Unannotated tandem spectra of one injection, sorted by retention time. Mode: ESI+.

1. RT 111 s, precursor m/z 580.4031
580.4065 14
522.3539 100
504.3466 6
184.0735 10

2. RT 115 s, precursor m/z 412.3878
412.3899 100
395.2343 8
377.3407 4
377.3030 7
359.2942 7
352.0568 7
352.0405 5
311.0214 7
293.0075 16
232.9844 13
218.0232 58
217.0186 63
100.1131 4
59.0635 73

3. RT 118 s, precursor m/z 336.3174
336.3204 59
319.2870 63
301.2893 8
151.0964 100
133.0860 8
95.0861 2
89.0606 25
57.0724 2

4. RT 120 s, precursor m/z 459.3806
459.3798 100
417.1852 2
417.1694 19
401.1827 31
379.2043 4
319.1943 14
80.9525 3
59.0628 43

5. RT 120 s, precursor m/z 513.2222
513.2221 100
496.3937 5
478.4044 4
461.9515 7
453.1407 2
319.1898 14
250.9946 9
232.9848 17
195.0367 13
186.0766 5
184.0724 7
148.8903 3
116.9640 3
104.1081 3

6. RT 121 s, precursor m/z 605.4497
545.3394 2
411.3840 3
411.0466 15
325.2131 100
217.0170 16
195.0327 3
59.0643 3

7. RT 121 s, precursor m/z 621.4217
621.4161 100
585.4313 2
563.4203 5
561.3871 2
561.3657 4
561.2958 2
522.3568 3
341.1870 8
184.0725 1
59.0613 1

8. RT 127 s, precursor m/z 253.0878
253.0893 12
195.0371 100
152.9902 3
134.9792 6
116.9681 78
114.9530 3
88.9369 4
59.0629 46

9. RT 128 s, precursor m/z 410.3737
410.3753 100
393.3099 3
393.2281 4
352.3277 2
279.1579 2
261.1500 1
167.0336 1
151.1015 2
149.0236 12
59.0625 51

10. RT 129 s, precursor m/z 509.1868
509.1857 100
453.1205 33
397.0577 10
389.2020 2
335.1820 2
321.0303 3
279.1151 6
241.0575 3
223.0524 15
205.0436 2
184.0728 7
159.0815 2
143.0949 2
104.1066 5

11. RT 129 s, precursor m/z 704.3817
704.3895 17
510.3549 100
492.3406 9
195.0359 3
184.0721 12

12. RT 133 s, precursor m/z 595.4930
595.4841 71
578.4728 8
577.4830 100
560.4731 48
560.4445 7
559.4704 59
542.4557 9
541.4553 13
535.3055 11
463.3830 10
405.3692 19
401.2026 7
391.3551 11
279.2296 9

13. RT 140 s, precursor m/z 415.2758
415.2813 17
373.2272 4
355.2171 24
313.2054 26
296.1982 2
295.1944 100

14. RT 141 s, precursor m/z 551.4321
551.4398 88
534.2885 66
491.2364 4
491.2145 4
414.2011 4
400.2149 4
357.2908 4
313.2050 27
295.1953 100
238.1668 5
237.1641 5
120.0886 6
119.0857 16
59.0628 5

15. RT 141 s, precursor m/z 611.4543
594.4787 33
576.4695 52
569.4448 7
558.4586 22
551.4311 90
540.4543 6
522.4365 4
404.3627 7
355.2182 10
313.2046 30
295.1928 100
280.2330 6
279.2317 10
277.2146 4

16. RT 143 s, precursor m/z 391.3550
391.3581 100
331.0522 6
331.0206 6
295.1953 11
197.0442 23
196.0320 14
195.0369 15
177.0865 7
167.0503 6
167.0307 7
149.0226 57
116.9677 7
113.1373 9
59.0619 58

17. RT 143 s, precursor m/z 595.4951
595.4888 57
578.4886 9
577.4786 100
560.4714 38
559.4702 56
542.4628 7
541.4620 8
535.1889 11
477.3921 6
435.3447 19
405.3739 12
401.1936 27
391.3560 15
279.2306 10

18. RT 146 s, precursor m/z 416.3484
416.3524 100
399.3326 20
399.2589 62
399.2008 7
356.2539 16
356.2196 18
343.1272 9
314.2044 32
313.2102 17
299.1664 15
296.2007 95
295.1919 33
293.3015 8
59.0626 68

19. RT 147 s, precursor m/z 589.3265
589.3260 100
554.4275 1
531.2640 1
395.0721 1
299.2569 1
282.2528 1
119.0859 1
59.0629 15

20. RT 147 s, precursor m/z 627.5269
627.5209 100
592.5132 5
592.4768 12
574.4488 5
567.2933 2
556.4493 3
554.1578 3
433.2697 3
355.2889 1
345.2271 5
217.0204 5
97.0783 8
59.0632 20

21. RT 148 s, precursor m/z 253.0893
253.0903 9
195.0366 100
152.9911 3
134.9793 5
116.9683 61
114.9532 2
59.0628 38

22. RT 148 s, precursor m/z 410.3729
410.3725 96
393.3238 13
393.2986 6
393.2296 40
339.2177 7
336.1874 18
328.2272 15
279.1616 8
261.1449 12
167.0321 5
149.0234 100
115.0760 5
113.1340 9
59.0639 51

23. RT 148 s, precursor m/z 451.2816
451.2867 100
433.3787 55
433.3112 29
415.3633 22
405.3678 14
391.3530 7
379.2539 14
195.0326 15
100.1105 18
83.0859 10
59.0621 76

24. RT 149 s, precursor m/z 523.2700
523.2710 100
505.4209 35
463.2317 8
421.2193 11
403.2166 92
329.2398 5
195.0336 17
184.0701 14
59.0606 17

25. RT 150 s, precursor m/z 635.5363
617.4629 25
515.2388 100
441.3396 5
441.2945 8
399.2956 6
373.2273 4
357.1858 4
355.2127 16
353.1921 6
321.1997 5
232.9814 5
224.2138 4
195.0378 27
59.0639 32

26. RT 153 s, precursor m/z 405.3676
405.3718 100
387.3156 31
370.2890 16
345.2184 11
321.2863 7
313.2748 23
173.1311 1
165.1744 1
151.1497 5
149.0226 7
137.1382 4
123.1208 5
67.0581 3
59.0628 4

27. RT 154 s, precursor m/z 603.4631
603.4662 71
339.2215 16
321.2108 100

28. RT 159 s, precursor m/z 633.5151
633.5158 100
616.1713 1
615.4323 3
515.2402 1
355.2170 4
353.2006 8
335.1888 1
241.0780 1
195.0355 2
59.0629 17

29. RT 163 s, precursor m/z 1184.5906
1184.5957 36
637.3017 4
548.2990 13
531.2703 100
411.1770 3
397.1969 5
119.0861 3

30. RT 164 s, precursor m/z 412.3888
412.3922 100
410.8620 6
395.3811 1
395.2253 7
377.3435 3
353.2659 30
293.0095 3
232.9864 2
218.0158 3
217.0167 15
149.0229 2
59.0623 65

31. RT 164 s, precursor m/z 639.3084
639.3099 100
583.2482 48
582.2438 11
527.1866 9
526.1794 5
525.1776 1
471.1260 1
470.1163 1
395.0945 2
394.0893 2
393.0900 1
339.0293 2
338.0316 2
337.0257 2

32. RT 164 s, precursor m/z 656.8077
656.8066 6
654.3342 3
640.3143 9
639.3098 100
638.3085 3
637.3044 26
584.2477 3
583.2466 46
582.2471 10
581.2393 11
527.1871 10
526.1824 6
525.1790 4
395.0927 3

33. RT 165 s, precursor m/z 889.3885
889.3806 22
695.3544 36
253.0891 100
195.0364 27
59.0632 7

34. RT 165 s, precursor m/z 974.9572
974.9599 53
659.2843 84
654.3339 16
643.3247 3
640.3088 4
639.3125 8
638.3078 10
637.3052 100
582.2377 3
581.2439 19

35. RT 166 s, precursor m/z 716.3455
716.3456 100
653.4197 4
637.3093 1
184.0705 2
80.0513 18
59.0680 1
59.0624 1

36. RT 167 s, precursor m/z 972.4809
972.4736 17
654.3288 21
637.3039 100
581.2402 15
525.1761 2

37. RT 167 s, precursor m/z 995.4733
995.4640 48
695.3475 100
675.2816 5
675.2706 13
659.2907 78
659.2601 22
654.3256 13
638.3007 15
638.2758 5
637.3467 5
637.3009 49
581.2347 9
359.2576 7
59.0621 4

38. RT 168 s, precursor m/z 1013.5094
1013.5237 29
736.4152 98
736.3716 26
695.3685 51
683.5270 24
683.3801 100
683.3472 64
682.3661 32
682.3441 49
654.3130 21
637.3200 20
637.2926 66
581.2547 27
353.2671 89

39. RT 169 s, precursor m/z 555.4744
555.4749 100
538.1526 5
537.3616 5
497.2956 10
451.2405 26
451.2229 8
421.1904 6
372.1086 12
372.0930 9
371.1031 11
356.0750 12
285.0129 5
223.0660 7
59.0634 32

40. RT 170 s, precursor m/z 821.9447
659.3266 3
659.2849 90
659.2369 3
656.8091 26
654.3818 4
654.3576 4
654.3214 34
648.2830 7
637.3039 100
581.2406 27
525.1889 4
393.0818 4
353.2691 5

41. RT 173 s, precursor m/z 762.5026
762.4993 100
700.5138 12
699.5269 2
699.5013 5
626.4857 2
625.4655 2
608.4562 1
607.4690 1
450.2454 2
432.3482 2
432.2264 58
369.2338 8
313.2087 5
295.1941 20

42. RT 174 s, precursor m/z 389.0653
389.0638 6
371.0550 19
195.0366 100
134.9784 4
116.9686 28

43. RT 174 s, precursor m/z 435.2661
435.2685 39
417.3726 3
375.2472 24
375.0022 3
353.2667 100
314.9861 9
301.2078 10
253.0813 3
195.0362 5
104.9927 10

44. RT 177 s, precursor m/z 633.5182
633.5176 100
598.4600 1
573.4283 1
497.2054 1
479.1944 1
353.1980 2
339.2665 3
337.2058 1
195.0397 3
195.0230 1
59.0627 19

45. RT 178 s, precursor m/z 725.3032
725.3015 31
663.4448 6
662.4346 5
427.0143 4
395.2480 4
195.0363 100
134.9786 5
116.9693 6

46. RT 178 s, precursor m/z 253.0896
253.0917 8
195.0374 100
152.9889 2
134.9789 6
116.9685 73
114.9547 3
88.9373 3
59.0633 43

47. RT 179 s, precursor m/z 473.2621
473.2611 100
390.9831 7
304.8693 3
279.0919 38
237.0860 16
195.0357 40
116.9685 7
59.0704 3
59.0626 9

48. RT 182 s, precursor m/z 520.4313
520.4290 100
503.4127 100
503.3016 18
485.4112 30
485.3785 18
467.3750 26
449.3711 23
443.3807 11
279.2279 27
195.0384 23
184.0721 51
165.0887 3

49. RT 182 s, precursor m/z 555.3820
555.3811 63
538.1627 14
451.2321 13
446.1057 13
372.1027 100
371.1055 44
356.0704 73
355.0723 36
342.0233 15
282.0516 15
268.0023 13
266.9945 26
223.0624 23
59.0635 15

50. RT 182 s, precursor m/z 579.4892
579.4962 100
561.4899 31
543.4690 10
534.2902 1
421.3695 3
417.3421 3
279.2330 1
267.2449 3
265.2069 1
263.2408 1
133.0957 1
123.1158 2
59.0638 2

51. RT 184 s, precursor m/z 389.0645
389.0651 7
371.0535 21
195.0355 100
134.9778 4
116.9683 28

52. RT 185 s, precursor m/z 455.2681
455.2628 54
420.3566 5
395.2434 17
339.2203 11
339.2084 3
335.2280 6
321.2104 100
320.1915 3
232.9836 2
149.0213 2

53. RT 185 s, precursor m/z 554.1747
554.1700 19
537.1412 9
519.1323 3
445.1268 4
371.1007 100
355.0688 79
341.0193 3
299.0526 4
297.0816 7
281.0502 28
267.0000 21
223.0633 32
207.0324 11
73.0487 5

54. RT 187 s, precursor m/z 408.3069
408.3076 69
406.2929 20
362.3011 20
266.1730 34
250.1777 100
248.1611 5
221.1752 61
220.1675 6
206.1517 8
195.1235 5
192.1363 6
178.1197 8
164.1050 9
81.0194 12

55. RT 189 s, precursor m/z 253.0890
253.0909 10
195.0360 100
152.9901 3
134.9795 6
116.9681 76
114.9525 3
59.0629 40

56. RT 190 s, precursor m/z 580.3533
580.3563 18
563.4426 7
562.4843 9
195.0368 100
116.9671 8

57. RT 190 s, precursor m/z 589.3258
589.3244 100
531.2817 1
531.2565 3
395.0763 1
395.0569 1
321.2022 1
201.0453 2
195.0350 7
59.0627 39

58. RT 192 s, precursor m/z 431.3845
414.3767 6
413.3423 14
413.0476 3
321.2049 3
287.2604 4
244.1938 17
237.0844 100
209.1766 2
195.0364 63
173.1270 3
165.0887 4
116.9673 16
59.0638 13

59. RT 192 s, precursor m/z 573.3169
520.4872 2
453.2003 5
379.2980 4
379.2749 15
372.2886 4
263.1244 9
217.0174 100
195.0357 34
161.1316 48
148.1265 5
133.1023 4
133.0910 4
119.0856 10
116.9649 4

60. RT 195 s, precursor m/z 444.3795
444.3796 99
384.2529 33
383.2527 9
342.2396 27
341.2286 4
328.2185 6
327.2131 5
325.2354 5
324.2288 100
323.2285 32
310.2127 49
309.2101 16
100.1127 19
59.0627 61

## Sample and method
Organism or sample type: Homo sapiens
Study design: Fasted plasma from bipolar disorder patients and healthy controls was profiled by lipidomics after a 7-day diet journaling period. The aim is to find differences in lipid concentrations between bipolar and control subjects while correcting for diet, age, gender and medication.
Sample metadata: clinical group: healthy control; method: positive mode QTOF; material: fasted plasma
Data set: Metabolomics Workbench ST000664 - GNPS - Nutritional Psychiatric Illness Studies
